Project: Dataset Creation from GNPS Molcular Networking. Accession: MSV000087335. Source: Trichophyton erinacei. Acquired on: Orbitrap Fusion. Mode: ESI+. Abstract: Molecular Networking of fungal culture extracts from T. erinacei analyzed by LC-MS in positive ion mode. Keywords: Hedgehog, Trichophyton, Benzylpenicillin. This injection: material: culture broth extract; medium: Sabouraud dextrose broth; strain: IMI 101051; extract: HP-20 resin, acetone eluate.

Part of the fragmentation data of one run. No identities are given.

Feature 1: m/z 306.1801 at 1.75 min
	(290.244,3.68)
	(289.128,27.59)
	(288.166,3.62)
	(278.143,4.14)
	(261.105,19.13)
	(246.785,4.28)
	(196.070,21.15)
	(195.113,100.00)
	(193.146,8.63)
	(167.096,6.01)

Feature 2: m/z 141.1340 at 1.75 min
	(123.056,23.93)
	(114.898,4.55)
	(102.014,4.37)
	(98.091,59.38)
	(84.076,21.70)
	(70.966,4.41)
	(70.099,100.00)
	(69.003,16.85)

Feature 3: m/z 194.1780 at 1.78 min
	(177.092,6.96)
	(176.153,3.41)
	(167.100,84.08)
	(166.109,100.00)
	(149.120,3.00)
	(125.079,22.17)
	(98.039,11.44)
	(97.036,18.49)
	(70.050,15.94)

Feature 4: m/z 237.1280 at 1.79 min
	(220.132,8.54)
	(218.021,4.14)
	(210.178,3.76)
	(209.174,32.76)
	(208.175,3.09)
	(195.093,19.38)
	(194.176,100.00)
	(166.102,3.05)

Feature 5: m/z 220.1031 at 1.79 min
	(202.097,8.62)
	(192.067,11.05)
	(178.075,14.83)
	(177.085,100.00)
	(151.083,19.87)
	(149.106,29.52)
	(135.963,6.14)
	(132.112,3.31)

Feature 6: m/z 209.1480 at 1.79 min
	(181.973,4.01)
	(181.114,55.27)
	(153.004,14.79)
	(126.127,3.08)
	(125.063,100.00)
	(112.115,6.65)
	(84.075,33.20)
	(70.024,12.83)

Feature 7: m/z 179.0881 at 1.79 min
	(161.884,23.49)
	(161.016,33.62)
	(151.112,23.63)
	(150.075,37.60)
	(149.022,61.33)
	(136.049,18.10)
	(134.109,31.30)
	(131.035,100.00)
	(121.134,16.78)
	(84.959,52.93)

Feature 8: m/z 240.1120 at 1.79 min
	(223.031,96.83)
	(222.101,100.00)
	(221.129,40.53)
	(212.051,43.36)
	(211.166,35.45)
	(196.118,46.80)
	(195.163,23.73)
	(194.041,37.28)
	(181.115,28.93)
	(129.047,54.00)

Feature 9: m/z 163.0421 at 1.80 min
	(145.016,100.00)
	(144.192,47.80)
	(135.089,8.00)
	(134.049,5.30)
	(127.031,12.35)
	(115.097,5.53)
	(96.945,8.83)
	(85.041,17.66)

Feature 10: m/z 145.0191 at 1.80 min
	(127.082,100.00)
	(116.080,4.57)
	(98.009,6.23)
	(96.964,11.68)
	(85.092,58.15)

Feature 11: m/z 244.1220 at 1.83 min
	(226.068,9.84)
	(216.159,6.98)
	(199.185,7.25)
	(198.170,100.00)
	(197.225,7.70)
	(196.140,81.45)
	(168.111,12.01)
	(150.111,16.98)
	(143.046,14.27)
	(97.048,22.61)

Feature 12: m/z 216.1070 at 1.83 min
	(198.110,69.14)
	(180.102,15.27)
	(156.070,26.17)
	(138.152,9.77)
	(126.129,12.88)
	(114.125,12.26)
	(96.052,10.18)
	(86.107,16.91)
	(84.073,100.00)
	(72.041,41.09)

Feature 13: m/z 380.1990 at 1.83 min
	(363.156,22.75)
	(362.165,43.07)
	(350.161,16.15)
	(345.137,12.34)
	(344.165,33.18)
	(320.178,31.05)
	(307.146,30.00)
	(306.129,100.00)
	(290.130,27.32)
	(195.152,90.67)

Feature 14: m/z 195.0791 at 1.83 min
	(168.082,4.99)
	(167.134,100.00)
	(152.863,3.07)
	(125.091,22.23)
	(98.116,18.36)
	(70.000,7.01)

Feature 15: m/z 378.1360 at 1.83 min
	(361.113,95.21)
	(360.127,100.00)
	(351.096,10.13)
	(343.171,10.04)
	(332.066,14.25)
	(318.195,7.46)
	(312.122,26.88)
	(246.999,8.89)
	(212.076,9.58)
	(211.073,30.05)

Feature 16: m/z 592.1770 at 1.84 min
	(575.183,50.54)
	(574.155,100.00)
	(573.165,65.33)
	(557.197,25.54)
	(556.153,50.78)
	(555.214,29.93)
	(526.259,22.61)
	(495.158,35.38)
	(382.048,18.16)
	(250.098,99.46)

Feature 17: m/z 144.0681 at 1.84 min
	(126.101,11.56)
	(116.053,3.64)
	(114.084,11.56)
	(98.109,12.68)
	(97.047,100.00)
	(95.973,8.33)
	(84.088,9.11)

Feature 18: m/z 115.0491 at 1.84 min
	(97.000,100.00)
	(96.036,3.65)
	(87.014,9.70)
	(86.097,19.07)
	(84.935,5.13)
	(72.923,8.93)
	(71.036,6.12)
	(52.911,13.01)

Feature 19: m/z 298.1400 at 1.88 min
	(281.058,5.93)
	(280.124,67.87)
	(279.161,13.54)
	(262.098,25.54)
	(208.102,8.48)
	(202.071,7.76)
	(178.111,12.70)
	(153.004,11.34)
	(152.011,11.44)
	(136.100,100.00)

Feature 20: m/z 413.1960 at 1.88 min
	(396.126,12.89)
	(395.171,100.00)
	(394.205,85.16)
	(377.160,24.46)
	(376.132,18.73)
	(366.215,8.78)
	(365.048,8.87)
	(364.138,22.30)
	(347.113,50.59)
	(269.110,13.33)

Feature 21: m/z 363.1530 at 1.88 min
	(346.105,20.42)
	(345.151,100.00)
	(344.139,32.15)
	(335.175,8.04)
	(327.097,10.22)
	(298.110,4.25)
	(297.137,68.16)
	(247.101,4.99)
	(219.139,8.04)
	(195.125,27.37)

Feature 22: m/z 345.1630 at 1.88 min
	(328.121,7.76)
	(327.105,40.65)
	(326.137,7.48)
	(316.119,6.63)
	(309.131,5.55)
	(299.095,6.50)
	(297.921,6.96)
	(297.112,100.00)
	(296.187,7.56)
	(195.102,18.13)

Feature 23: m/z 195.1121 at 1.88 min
	(168.120,9.95)
	(167.150,100.00)
	(166.034,3.94)
	(150.066,4.31)
	(125.089,13.01)
	(97.976,13.64)
	(70.034,5.51)

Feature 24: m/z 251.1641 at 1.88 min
	(235.133,22.86)
	(234.082,100.00)
	(233.120,19.31)
	(224.112,22.88)
	(223.167,60.25)
	(222.135,46.61)
	(221.109,16.89)
	(206.160,23.60)
	(205.073,18.41)
	(193.148,16.14)

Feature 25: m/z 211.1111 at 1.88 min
	(192.999,5.03)
	(192.089,32.18)
	(184.174,9.88)
	(183.131,100.00)
	(182.128,21.26)
	(166.075,15.06)
	(165.048,53.42)
	(164.116,29.74)
	(141.022,20.80)
	(98.080,6.20)

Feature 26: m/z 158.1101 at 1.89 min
	(141.089,14.22)
	(129.081,4.97)
	(116.113,5.22)
	(115.079,12.40)
	(113.090,12.04)
	(112.113,100.00)
	(70.006,20.59)

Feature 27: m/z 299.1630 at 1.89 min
	(282.105,59.47)
	(281.124,78.12)
	(280.088,66.60)
	(271.123,68.60)
	(256.068,25.37)
	(254.094,38.06)
	(252.043,41.77)
	(251.067,100.00)
	(234.121,23.58)
	(209.170,56.98)

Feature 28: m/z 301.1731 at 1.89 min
	(284.113,10.16)
	(283.098,52.44)
	(282.112,67.14)
	(273.076,13.67)
	(272.083,15.76)
	(256.101,15.50)
	(254.063,23.24)
	(253.065,100.00)
	(252.213,9.01)
	(234.091,31.52)

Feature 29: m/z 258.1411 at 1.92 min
	(230.105,6.11)
	(212.944,7.35)
	(212.101,100.00)
	(210.986,6.92)
	(210.115,83.50)
	(184.077,6.26)
	(182.203,13.61)
	(164.126,16.03)
	(143.074,18.57)
	(97.103,19.82)

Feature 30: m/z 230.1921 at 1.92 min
	(212.103,100.00)
	(194.141,19.34)
	(170.109,52.64)
	(152.077,32.96)
	(140.102,17.48)
	(128.095,28.39)
	(110.083,30.74)
	(100.102,15.72)
	(98.105,97.61)
	(86.111,78.86)

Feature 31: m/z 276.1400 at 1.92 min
	(259.032,5.35)
	(258.149,100.00)
	(248.155,32.28)
	(247.289,3.55)
	(230.970,3.08)
	(230.127,38.23)
	(144.093,5.58)
	(132.095,14.65)

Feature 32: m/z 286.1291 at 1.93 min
	(268.091,3.14)
	(189.180,8.22)
	(173.094,26.44)
	(172.090,9.61)
	(171.129,100.00)
	(143.109,12.45)
	(117.114,3.89)
	(116.102,60.30)
	(86.063,4.29)

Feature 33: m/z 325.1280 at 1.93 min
	(307.140,8.26)
	(298.164,13.33)
	(297.172,99.46)
	(280.090,13.66)
	(268.185,7.75)
	(240.107,71.78)
	(229.042,11.64)
	(228.156,100.00)
	(212.126,15.64)
	(211.128,27.69)

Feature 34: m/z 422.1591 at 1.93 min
	(405.132,21.23)
	(404.105,13.92)
	(403.177,7.68)
	(397.964,4.29)
	(387.073,8.14)
	(355.195,6.98)
	(308.205,5.16)
	(251.046,17.24)
	(250.095,100.00)
	(222.149,6.92)

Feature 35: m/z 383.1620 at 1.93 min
	(296.166,6.07)
	(287.164,15.27)
	(286.170,100.00)
	(285.197,27.25)
	(268.082,8.79)
	(211.110,4.50)
	(173.108,10.97)
	(172.063,4.68)
	(171.056,6.90)
	(116.059,5.72)

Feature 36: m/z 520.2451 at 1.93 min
	(503.161,41.85)
	(502.267,100.00)
	(501.181,18.75)
	(493.259,13.21)
	(485.161,13.07)
	(454.299,18.25)
	(406.153,26.76)
	(376.054,15.87)
	(364.154,31.96)
	(250.048,18.98)

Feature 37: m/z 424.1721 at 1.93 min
	(407.194,17.64)
	(406.134,61.33)
	(405.347,7.73)
	(397.183,15.31)
	(396.176,100.00)
	(379.135,7.67)
	(339.403,7.17)
	(327.159,8.15)
	(325.201,7.54)
	(268.213,6.05)

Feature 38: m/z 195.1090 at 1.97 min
	(177.098,5.41)
	(176.126,4.39)
	(168.129,6.81)
	(167.111,100.00)
	(166.123,87.06)
	(125.038,27.05)
	(98.097,15.86)
	(97.092,18.99)
	(70.094,17.46)

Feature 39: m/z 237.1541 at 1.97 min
	(220.157,8.24)
	(210.193,4.23)
	(209.149,24.18)
	(195.114,19.70)
	(194.118,100.00)
	(166.102,3.59)
	(140.126,5.21)
	(112.087,6.32)

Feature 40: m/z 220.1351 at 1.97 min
	(192.132,9.12)
	(178.062,13.90)
	(177.066,100.00)
	(151.885,5.10)
	(151.027,17.71)
	(150.124,6.15)
	(149.114,29.49)

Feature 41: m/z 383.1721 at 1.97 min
	(287.128,10.86)
	(286.111,100.00)
	(285.219,5.30)
	(268.032,10.58)
	(211.085,10.07)
	(173.130,18.80)
	(171.092,7.00)
	(116.071,3.66)

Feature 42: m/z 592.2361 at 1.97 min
	(575.247,37.01)
	(574.222,90.82)
	(564.190,66.31)
	(536.224,28.93)
	(535.135,60.55)
	(496.192,18.99)
	(495.157,100.00)
	(479.149,37.26)
	(478.135,18.52)
	(382.150,28.71)

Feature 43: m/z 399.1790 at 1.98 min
	(381.035,14.04)
	(302.101,16.30)
	(296.154,11.35)
	(287.137,19.29)
	(286.141,100.00)
	(284.219,24.54)
	(227.052,22.97)
	(199.050,9.29)
	(173.021,45.31)
	(171.061,13.82)

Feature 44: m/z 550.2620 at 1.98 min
	(542.057,32.50)
	(533.176,56.05)
	(532.167,100.00)
	(531.253,25.37)
	(515.092,27.22)
	(514.108,26.39)
	(513.217,16.54)
	(485.151,26.88)
	(436.176,26.39)
	(383.104,16.39)

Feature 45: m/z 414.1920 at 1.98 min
	(397.212,7.82)
	(396.161,17.27)
	(340.025,17.31)
	(339.179,78.47)
	(311.228,22.60)
	(286.043,6.63)
	(268.221,5.60)
	(245.115,10.00)
	(244.186,100.00)
	(169.055,13.72)

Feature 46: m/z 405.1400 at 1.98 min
	(388.134,15.41)
	(387.167,100.00)
	(386.192,63.77)
	(377.178,10.41)
	(369.161,24.71)
	(368.222,59.86)
	(339.157,45.53)
	(338.195,44.36)
	(261.122,9.02)
	(260.138,10.60)

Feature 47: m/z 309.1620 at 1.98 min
	(282.137,17.37)
	(281.114,100.00)
	(239.069,3.20)
	(238.109,34.33)
	(212.027,8.25)

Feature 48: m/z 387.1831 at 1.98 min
	(370.116,8.76)
	(369.146,44.36)
	(368.161,33.76)
	(351.223,10.88)
	(350.166,14.83)
	(341.054,4.46)
	(340.123,20.29)
	(339.108,100.00)
	(338.175,21.00)
	(323.127,5.55)

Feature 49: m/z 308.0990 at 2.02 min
	(290.122,29.15)
	(262.076,54.35)
	(261.056,16.82)
	(260.042,100.00)
	(232.082,17.93)
	(214.109,26.42)
	(184.068,17.72)
	(165.053,15.04)
	(144.121,18.68)
	(96.997,16.94)

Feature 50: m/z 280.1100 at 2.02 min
	(262.100,85.21)
	(233.164,26.20)
	(226.126,24.85)
	(202.047,45.51)
	(172.080,35.28)
	(160.072,79.79)
	(156.037,24.90)
	(150.017,24.58)
	(148.033,100.00)
	(121.118,33.79)

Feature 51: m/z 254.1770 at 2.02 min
	(237.122,33.94)
	(220.051,5.30)
	(212.135,5.23)
	(196.117,10.66)
	(195.163,100.00)
	(194.160,98.78)

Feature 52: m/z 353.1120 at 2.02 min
	(336.136,48.90)
	(335.136,78.86)
	(334.167,100.00)
	(325.119,32.62)
	(324.232,31.69)
	(322.084,19.37)
	(310.233,19.14)
	(307.128,22.40)
	(306.040,20.73)
	(185.064,49.00)

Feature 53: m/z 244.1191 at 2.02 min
	(226.102,14.31)
	(216.109,12.10)
	(199.144,8.86)
	(198.133,100.00)
	(197.032,13.75)
	(196.085,85.11)
	(168.138,13.53)
	(150.107,13.33)
	(143.058,11.29)
	(97.008,23.86)

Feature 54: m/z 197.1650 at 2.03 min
	(170.088,7.19)
	(169.112,66.50)
	(151.118,12.71)
	(150.041,11.27)
	(142.066,9.03)
	(140.987,100.00)
	(86.037,5.70)
	(84.044,6.52)
	(67.950,3.39)

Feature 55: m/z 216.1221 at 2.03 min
	(199.060,16.02)
	(198.129,95.65)
	(187.086,26.86)
	(180.147,17.32)
	(156.081,33.40)
	(127.037,17.63)
	(114.067,17.32)
	(86.074,25.93)
	(84.073,100.00)
	(71.982,43.36)

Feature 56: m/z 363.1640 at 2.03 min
	(346.109,19.91)
	(345.185,100.00)
	(344.129,16.85)
	(335.182,5.87)
	(327.146,14.40)
	(298.117,5.50)
	(297.156,74.07)
	(265.084,3.53)
	(219.088,10.33)
	(195.189,9.59)

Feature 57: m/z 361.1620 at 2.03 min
	(344.054,77.10)
	(343.161,100.00)
	(334.142,9.60)
	(326.088,8.19)
	(325.145,9.25)
	(314.039,7.28)
	(295.159,56.20)
	(217.207,12.52)
	(200.117,7.90)
	(195.130,28.03)

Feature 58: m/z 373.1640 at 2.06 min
	(356.094,11.74)
	(355.147,100.00)
	(354.202,18.85)
	(337.115,6.20)
	(336.151,12.09)
	(307.163,8.25)
	(306.179,27.22)
	(229.161,12.49)
	(228.187,3.22)

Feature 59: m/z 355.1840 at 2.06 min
	(338.138,8.21)
	(337.170,40.26)
	(336.204,9.23)
	(319.157,7.50)
	(309.100,6.91)
	(308.087,11.94)
	(307.154,100.00)
	(258.199,7.83)
	(210.163,15.78)
	(196.143,8.45)

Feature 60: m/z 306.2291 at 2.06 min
	(289.125,18.59)
	(261.153,10.91)
	(250.087,11.29)
	(212.090,12.36)
	(211.123,100.00)
	(210.182,44.75)
	(209.161,14.71)
	(194.143,16.97)
	(183.159,24.11)
	(164.086,29.35)

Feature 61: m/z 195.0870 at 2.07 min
	(177.042,6.00)
	(176.044,10.27)
	(167.095,43.26)
	(166.061,10.13)
	(163.026,5.72)
	(153.064,100.00)
	(148.055,7.04)
	(125.079,61.13)
	(98.088,4.93)
	(84.083,4.14)

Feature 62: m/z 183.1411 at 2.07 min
	(166.091,21.25)
	(165.066,20.85)
	(155.170,60.74)
	(139.080,11.57)
	(138.157,100.00)
	(127.063,11.60)
	(112.012,30.57)
	(98.093,9.97)
	(85.026,12.43)
	(84.054,12.61)

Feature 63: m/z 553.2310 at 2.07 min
	(466.139,35.40)
	(457.225,18.48)
	(456.167,100.00)
	(450.159,9.48)
	(382.088,9.33)
	(343.100,31.03)
	(287.192,15.76)
	(286.135,79.05)
	(268.068,13.17)
	(189.080,13.57)

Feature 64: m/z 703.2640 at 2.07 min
	(686.240,73.34)
	(685.313,58.45)
	(684.310,100.00)
	(668.266,29.20)
	(667.212,87.60)
	(666.253,83.25)
	(638.098,28.61)
	(637.230,41.89)
	(419.167,45.41)
	(418.274,84.18)

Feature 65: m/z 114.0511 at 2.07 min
	(96.076,13.64)
	(86.041,12.06)
	(67.926,100.00)

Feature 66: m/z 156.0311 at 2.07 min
	(138.056,100.00)
	(137.072,12.02)
	(129.095,9.56)
	(128.077,68.51)
	(127.008,52.88)
	(120.072,14.49)
	(113.982,10.56)
	(112.025,10.16)
	(110.059,11.33)
	(84.096,35.69)

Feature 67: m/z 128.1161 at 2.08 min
	(111.011,7.39)
	(110.133,31.13)
	(100.963,7.62)
	(100.033,100.00)
	(86.095,14.59)
	(84.045,7.78)
	(82.053,16.56)
	(72.092,6.07)
	(70.064,10.46)
	(68.026,39.62)

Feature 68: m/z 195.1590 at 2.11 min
	(168.122,9.20)
	(167.125,100.00)
	(166.145,53.03)
	(125.081,22.89)
	(98.124,15.32)
	(97.133,11.68)
	(70.044,12.29)

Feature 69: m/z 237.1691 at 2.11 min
	(220.148,5.23)
	(209.154,18.46)
	(208.209,3.13)
	(195.168,23.40)
	(194.180,100.00)
	(166.136,3.78)
	(140.081,4.01)
	(112.142,4.12)

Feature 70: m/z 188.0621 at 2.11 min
	(170.043,36.08)
	(160.927,15.19)
	(160.049,100.00)
	(159.018,17.79)
	(146.103,15.92)
	(145.069,8.31)
	(141.046,6.34)
	(133.093,5.54)
	(132.040,8.72)
	(99.934,5.86)

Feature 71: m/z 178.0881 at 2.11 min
	(161.017,18.25)
	(160.150,39.48)
	(159.032,29.76)
	(151.061,21.59)
	(150.005,100.00)
	(149.049,37.30)
	(148.061,19.91)
	(135.077,16.35)
	(134.120,20.14)
	(133.026,31.74)

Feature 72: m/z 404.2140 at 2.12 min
	(387.105,21.36)
	(386.171,86.28)
	(385.351,11.14)
	(377.157,12.12)
	(369.056,8.95)
	(368.183,100.00)
	(339.229,6.48)
	(338.275,62.84)
	(337.142,6.99)
	(260.137,11.13)

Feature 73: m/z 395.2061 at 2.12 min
	(379.317,43.43)
	(378.137,97.75)
	(377.135,15.11)
	(327.188,24.43)
	(326.112,51.42)
	(281.227,35.52)
	(212.119,100.00)
	(210.103,35.96)
	(193.119,23.46)
	(186.131,15.65)

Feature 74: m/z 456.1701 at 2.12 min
	(381.131,6.25)
	(343.206,6.04)
	(286.995,13.53)
	(286.100,100.00)
	(268.042,9.25)
	(189.083,10.94)
	(171.068,3.58)

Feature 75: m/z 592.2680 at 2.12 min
	(575.310,47.07)
	(574.179,87.89)
	(573.187,58.11)
	(564.313,17.37)
	(556.230,38.26)
	(495.186,30.76)
	(437.238,38.82)
	(382.119,19.02)
	(251.110,20.53)
	(250.085,100.00)

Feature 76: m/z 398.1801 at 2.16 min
	(381.124,3.11)
	(380.144,26.59)
	(362.158,12.02)
	(351.166,6.54)
	(350.162,100.00)
	(287.112,4.89)

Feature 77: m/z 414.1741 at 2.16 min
	(397.189,16.10)
	(396.179,100.00)
	(386.172,5.15)
	(379.148,8.80)
	(378.174,12.43)
	(368.115,4.73)
	(348.111,12.73)
	(301.018,9.08)
	(299.054,5.43)
	(270.109,8.96)

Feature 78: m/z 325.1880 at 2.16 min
	(309.150,29.52)
	(308.104,100.00)
	(307.242,15.28)
	(256.074,41.28)
	(210.113,44.75)
	(193.024,11.35)
	(141.101,11.24)
	(125.135,12.28)
	(116.094,30.91)
	(96.094,65.72)

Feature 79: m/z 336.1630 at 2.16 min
	(319.091,55.03)
	(318.165,100.00)
	(317.052,56.45)
	(308.091,32.52)
	(307.312,34.84)
	(300.091,25.93)
	(290.175,31.54)
	(279.232,20.32)
	(222.090,41.11)
	(194.249,39.48)

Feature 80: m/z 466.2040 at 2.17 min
	(449.135,99.51)
	(448.176,100.00)
	(447.118,33.35)
	(439.224,14.37)
	(431.110,29.52)
	(430.149,33.47)
	(400.199,13.40)
	(376.115,22.58)
	(322.164,14.58)
	(319.073,12.57)

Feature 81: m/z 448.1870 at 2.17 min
	(431.179,27.25)
	(430.120,31.86)
	(413.101,5.70)
	(400.223,3.99)
	(388.182,3.24)
	(371.178,6.06)
	(303.171,13.16)
	(262.076,14.07)
	(261.135,100.00)
	(215.201,9.19)

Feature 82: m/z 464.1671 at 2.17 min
	(447.189,82.91)
	(446.177,100.00)
	(434.086,13.15)
	(429.202,23.22)
	(428.118,31.96)
	(416.105,13.22)
	(404.086,11.15)
	(399.152,12.47)
	(398.178,44.09)
	(195.078,19.67)

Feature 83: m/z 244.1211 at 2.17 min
	(226.091,25.81)
	(216.063,21.23)
	(199.193,15.04)
	(198.129,100.00)
	(197.048,11.47)
	(196.097,80.76)
	(168.104,13.31)
	(150.086,15.26)
	(143.070,14.67)
	(97.019,23.94)

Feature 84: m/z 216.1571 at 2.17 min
	(198.103,94.48)
	(188.132,27.25)
	(187.127,26.29)
	(169.053,22.88)
	(156.057,22.34)
	(126.889,20.10)
	(126.066,21.06)
	(120.068,24.26)
	(84.068,100.00)
	(72.020,52.83)

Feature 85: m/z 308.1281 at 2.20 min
	(290.042,35.69)
	(262.076,46.14)
	(261.104,15.39)
	(260.161,100.00)
	(259.213,13.75)
	(232.135,15.25)
	(214.171,22.89)
	(184.095,14.53)
	(165.096,12.71)
	(96.987,13.37)

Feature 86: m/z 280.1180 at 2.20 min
	(263.192,42.04)
	(262.187,84.38)
	(232.977,20.59)
	(202.165,36.11)
	(172.149,27.81)
	(160.089,80.32)
	(156.039,17.43)
	(148.049,100.00)
	(136.066,44.09)
	(121.073,23.69)

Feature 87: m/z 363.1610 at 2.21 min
	(346.101,33.59)
	(345.167,100.00)
	(344.164,30.05)
	(335.150,13.20)
	(334.188,8.12)
	(327.089,11.73)
	(315.172,7.09)
	(297.163,66.60)
	(289.056,5.79)
	(195.116,14.70)

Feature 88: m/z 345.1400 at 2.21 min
	(328.110,13.42)
	(327.100,35.91)
	(326.064,17.07)
	(317.098,6.07)
	(316.143,10.57)
	(309.031,7.10)
	(297.134,100.00)
	(296.289,10.03)
	(247.053,9.08)
	(195.227,22.14)

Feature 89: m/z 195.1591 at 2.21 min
	(168.033,21.00)
	(167.005,100.00)
	(126.103,4.47)
	(125.109,14.75)
	(98.082,11.11)
	(70.007,5.71)

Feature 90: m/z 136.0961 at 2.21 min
	(120.128,6.86)
	(119.073,5.87)
	(118.043,100.00)
	(109.041,18.73)
	(108.106,46.22)
	(107.091,13.96)
	(106.017,6.23)
	(94.981,48.51)
	(94.041,17.41)
	(80.028,8.03)

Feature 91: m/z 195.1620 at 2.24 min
	(168.086,9.34)
	(167.101,100.00)
	(166.216,51.27)
	(125.125,26.10)
	(98.068,17.16)
	(97.130,9.34)
	(70.024,12.54)

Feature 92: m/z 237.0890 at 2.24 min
	(220.207,4.95)
	(219.167,3.40)
	(209.109,15.27)
	(195.131,14.16)
	(194.148,100.00)
	(112.117,3.56)

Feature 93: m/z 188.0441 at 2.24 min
	(170.997,15.25)
	(170.053,74.27)
	(161.083,20.79)
	(160.068,100.00)
	(158.975,49.17)
	(158.171,12.60)
	(146.011,21.78)
	(144.896,19.52)
	(115.915,15.14)
	(71.977,18.07)

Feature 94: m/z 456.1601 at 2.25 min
	(343.216,4.03)
	(287.024,13.17)
	(286.087,100.00)
	(285.211,3.85)
	(268.067,11.05)
	(189.140,7.03)
	(171.100,4.81)

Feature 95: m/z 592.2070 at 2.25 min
	(575.163,44.09)
	(574.164,69.29)
	(573.155,47.31)
	(564.220,23.94)
	(556.093,17.71)
	(555.229,22.19)
	(495.279,23.12)
	(437.226,40.04)
	(269.159,19.92)
	(250.095,100.00)

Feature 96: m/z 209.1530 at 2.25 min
	(190.129,14.22)
	(181.155,100.00)
	(180.143,26.56)
	(166.052,26.81)
	(152.994,8.83)
	(150.007,14.97)
	(148.036,16.17)
	(125.009,75.24)
	(84.025,24.32)
	(70.046,19.38)

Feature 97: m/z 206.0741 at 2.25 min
	(189.102,13.81)
	(188.051,100.00)
	(178.991,13.20)
	(178.113,77.44)
	(176.168,15.62)
	(164.088,14.27)
	(161.011,15.87)
	(160.057,20.95)
	(134.130,15.58)
	(121.850,13.70)

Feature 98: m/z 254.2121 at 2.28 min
	(237.127,27.61)
	(220.124,3.03)
	(196.078,11.70)
	(195.056,100.00)
	(194.135,42.58)

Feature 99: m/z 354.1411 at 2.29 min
	(337.052,24.57)
	(336.085,100.00)
	(335.161,54.05)
	(326.184,24.29)
	(325.089,26.73)
	(324.202,19.80)
	(318.116,16.56)
	(309.134,34.06)
	(240.139,27.61)
	(185.068,41.14)

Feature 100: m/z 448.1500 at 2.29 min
	(431.127,64.75)
	(430.130,81.69)
	(429.180,100.00)
	(420.193,14.07)
	(413.149,18.74)
	(412.130,49.90)
	(411.158,46.48)
	(382.177,47.71)
	(381.126,34.35)
	(303.170,15.23)

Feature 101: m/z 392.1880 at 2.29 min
	(365.111,25.95)
	(364.127,100.00)
	(363.302,3.05)
	(322.124,3.89)
	(321.137,13.22)

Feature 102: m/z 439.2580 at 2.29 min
	(422.184,43.33)
	(370.131,61.38)
	(365.098,26.34)
	(364.141,38.33)
	(352.193,18.16)
	(295.036,31.40)
	(244.020,22.11)
	(224.171,93.07)
	(196.129,100.00)
	(168.056,33.67)

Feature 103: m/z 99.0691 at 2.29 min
	(81.994,100.00)
	(80.949,59.08)
	(71.011,91.06)
	(69.998,86.08)
	(68.064,4.53)
	(55.936,16.98)
	(53.005,9.44)

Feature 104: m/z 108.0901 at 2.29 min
	(81.004,100.00)
	(80.121,29.22)
	(52.923,10.05)

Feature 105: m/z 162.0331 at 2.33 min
	(145.072,9.53)
	(144.021,62.65)
	(143.051,5.96)
	(135.041,8.41)
	(134.058,100.00)
	(133.017,34.99)
	(126.131,9.00)
	(120.094,18.69)
	(106.003,8.80)
	(95.029,9.50)

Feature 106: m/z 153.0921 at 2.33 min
	(135.074,18.30)
	(125.036,100.00)
	(124.053,10.86)
	(110.010,4.68)
	(109.054,5.89)
	(86.064,6.86)
	(84.978,6.68)
	(84.068,65.48)
	(82.061,23.82)
	(69.990,59.72)

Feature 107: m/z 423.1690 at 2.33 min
	(406.160,7.15)
	(405.182,40.97)
	(404.185,8.25)
	(387.949,5.55)
	(387.193,100.00)
	(357.111,25.54)
	(308.098,4.10)
	(279.125,10.76)
	(251.122,8.91)
	(250.134,50.05)

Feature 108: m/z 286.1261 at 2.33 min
	(268.030,3.23)
	(189.146,14.98)
	(188.116,6.87)
	(174.070,5.02)
	(173.165,36.50)
	(172.053,10.66)
	(171.100,100.00)
	(143.085,19.53)
	(117.057,4.38)
	(116.119,88.04)

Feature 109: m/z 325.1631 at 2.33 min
	(298.169,20.79)
	(297.145,100.00)
	(268.080,12.25)
	(241.009,7.76)
	(240.067,51.71)
	(229.156,16.93)
	(228.091,73.49)
	(212.102,18.13)
	(211.097,27.39)
	(183.218,7.09)

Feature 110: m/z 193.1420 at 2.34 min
	(176.018,13.31)
	(175.021,8.64)
	(166.100,15.20)
	(165.117,46.75)
	(164.081,15.33)
	(152.033,11.52)
	(150.047,8.26)
	(149.165,11.31)
	(148.040,10.53)
	(70.051,100.00)

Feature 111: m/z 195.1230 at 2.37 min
	(168.121,8.13)
	(167.118,100.00)
	(166.173,48.22)
	(125.093,25.83)
	(98.064,17.30)
	(97.124,9.95)
	(70.045,13.20)

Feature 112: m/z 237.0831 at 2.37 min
	(220.068,4.83)
	(209.177,14.28)
	(195.120,16.76)
	(194.171,100.00)
	(112.106,3.44)

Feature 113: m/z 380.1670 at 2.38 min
	(363.187,16.32)
	(362.200,39.36)
	(350.170,13.99)
	(344.155,37.28)
	(320.198,30.66)
	(307.109,22.69)
	(306.167,100.00)
	(290.133,23.63)
	(196.062,10.17)
	(195.093,79.30)

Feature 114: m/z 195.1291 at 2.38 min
	(168.066,5.80)
	(167.097,100.00)
	(166.179,8.47)
	(125.143,17.85)
	(98.011,10.53)
	(70.015,6.62)

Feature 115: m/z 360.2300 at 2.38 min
	(342.951,7.27)
	(342.181,25.56)
	(325.338,5.03)
	(324.178,4.64)
	(314.252,14.00)
	(313.032,14.23)
	(312.167,100.00)
	(311.082,9.96)
	(247.125,3.91)
	(236.118,4.61)

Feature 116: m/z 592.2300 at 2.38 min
	(575.199,54.39)
	(574.211,74.56)
	(573.344,36.23)
	(556.166,28.88)
	(495.194,22.01)
	(479.265,22.67)
	(437.229,85.21)
	(251.141,22.20)
	(250.096,100.00)
	(212.154,21.06)

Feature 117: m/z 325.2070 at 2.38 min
	(309.139,18.66)
	(308.132,100.00)
	(256.125,68.60)
	(211.047,12.85)
	(210.133,58.74)
	(193.144,14.75)
	(141.046,20.74)
	(125.142,11.26)
	(116.075,27.29)
	(96.095,76.90)

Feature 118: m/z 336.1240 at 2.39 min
	(319.112,30.83)
	(318.097,100.00)
	(317.172,70.80)
	(308.270,48.71)
	(307.099,24.68)
	(293.101,26.98)
	(292.250,22.40)
	(291.145,21.39)
	(290.115,23.79)
	(220.042,55.22)
